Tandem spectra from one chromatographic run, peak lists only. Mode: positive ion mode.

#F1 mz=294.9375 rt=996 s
mass_to_charge = { 203.077, 203.108, 225.055, 225.077, 226.048, 226.951, 226.980, 257.238, 265.137, 277.232 };
I = { 33, 16, 90, 21, 13, 100, 29, 12, 13, 16 };

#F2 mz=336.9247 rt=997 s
mass_to_charge = { 220.879, 225.054, 236.872, 237.195, 245.115, 245.124, 245.137, 252.947, 275.199, 325.716 };
I = { 16, 100, 18, 16, 52, 37, 23, 16, 17, 18 };

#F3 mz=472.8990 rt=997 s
mass_to_charge = { 200.951, 216.926, 225.053, 226.949, 268.906, 294.921, 294.944, 336.905, 336.927, 468.844 };
I = { 100, 10, 15, 40, 8, 23, 9, 9, 9, 9 };

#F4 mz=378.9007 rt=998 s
mass_to_charge = { 195.119, 208.886, 225.056, 226.894, 245.117, 250.085, 252.947, 283.003, 337.976, 361.302 };
I = { 97, 53, 46, 57, 47, 61, 82, 41, 100, 49 };

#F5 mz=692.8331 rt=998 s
mass_to_charge = { 200.955, 216.917, 225.055, 226.950, 362.932, 395.366, 420.886, 430.921, 490.869, 556.863 };
I = { 8, 19, 20, 100, 11, 8, 18, 13, 7, 7 };

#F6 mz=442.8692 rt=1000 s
mass_to_charge = { 218.918, 226.950, 238.916, 240.904, 272.977, 306.891, 375.332, 392.843, 412.977, 441.297 };
I = { 23, 100, 27, 17, 27, 48, 18, 17, 22, 24 };

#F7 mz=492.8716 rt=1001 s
mass_to_charge = { 218.924, 225.050, 225.062, 226.949, 267.103, 288.921, 327.020, 356.912, 361.027, 424.896 };
I = { 21, 22, 12, 51, 13, 100, 17, 19, 26, 22 };

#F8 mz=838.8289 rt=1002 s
mass_to_charge = { 200.951, 225.050, 226.951, 242.925, 294.936, 362.918, 362.928, 430.919, 566.885, 702.858 };
I = { 6, 8, 100, 6, 10, 19, 14, 12, 12, 10 };

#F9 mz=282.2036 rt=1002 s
mass_to_charge = { 202.051, 203.066, 203.075, 243.078, 244.996, 245.123, 250.177, 265.259, 280.089, 280.107 };
I = { 36, 29, 47, 18, 18, 20, 100, 21, 44, 18 };

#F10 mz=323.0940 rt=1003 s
mass_to_charge = { 198.957, 207.102, 216.967, 225.052, 234.914, 235.221, 252.894, 286.110, 306.262, 321.191 };
I = { 100, 20, 20, 43, 23, 20, 23, 20, 23, 46 };

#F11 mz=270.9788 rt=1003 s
mass_to_charge = { 198.149, 225.055, 226.060, 227.044, 228.913, 242.074, 253.011, 254.212, 256.284, 269.083 };
I = { 12, 100, 11, 11, 12, 11, 12, 19, 11, 12 };

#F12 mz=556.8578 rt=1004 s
mass_to_charge = { 200.949, 216.922, 225.053, 226.952, 227.956, 284.991, 294.933, 352.901, 352.907, 420.887 };
I = { 30, 22, 30, 100, 12, 13, 23, 46, 46, 14 };
